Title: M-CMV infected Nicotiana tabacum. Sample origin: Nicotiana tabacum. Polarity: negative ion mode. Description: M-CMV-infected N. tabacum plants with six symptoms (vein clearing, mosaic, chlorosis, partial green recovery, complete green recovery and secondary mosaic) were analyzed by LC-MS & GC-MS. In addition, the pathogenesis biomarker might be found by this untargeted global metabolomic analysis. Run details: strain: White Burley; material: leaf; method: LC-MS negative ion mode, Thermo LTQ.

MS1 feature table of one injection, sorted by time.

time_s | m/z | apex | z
348 | 959.1 | 1.6e3 | -
348 | 547.6 | 1.3e3 | -
348 | 979.7 | 1.2e3 | -
348 | 170.2 | 1.1e3 | -
348 | 291.4 | 1.0e3 | -
349 | 607.4 | 2.6e3 | -
349 | 313.6 | 2.2e3 | -
349 | 822.7 | 2.1e3 | -
349 | 144.3 | 2.0e3 | -
349 | 841.7 | 1.7e3 | -
349 | 550.6 | 1.5e3 | -
349 | 984.5 | 1.4e3 | -
349 | 587.6 | 1.3e3 | -
349 | 691.8 | 1.3e3 | -
349 | 523.6 | 1.3e3 | -
349 | 189.3 | 1.2e3 | -
349 | 986.6 | 1.0e3 | -
349 | 374.8 | 4.6e3 | -
349 | 205.3 | 2.2e3 | -
349 | 955.6 | 2.1e3 | -
349 | 664.6 | 2.0e3 | -
349 | 553.4 | 1.7e3 | -
349 | 416.6 | 1.6e3 | -
349 | 376.3 | 1.6e3 | -
349 | 326.5 | 1.1e3 | -
349 | 141.1 | 1.1e3 | -
349 | 303.3 | 1.0e3 | -
350 | 384.6 | 4.1e3 | -
350 | 381.6 | 3.3e3 | -
350 | 845.7 | 3.3e3 | 1
350 | 389.2 | 3.3e3 | 1
350 | 638.1 | 2.5e3 | -
350 | 905.6 | 2.1e3 | 1
350 | 225.2 | 2.1e3 | -
350 | 683.8 | 2.0e3 | -
350 | 961.6 | 1.9e3 | -
350 | 505.6 | 1.5e3 | -
350 | 958.5 | 1.5e3 | -
350 | 528.7 | 1.4e3 | -
350 | 231.2 | 1.3e3 | -
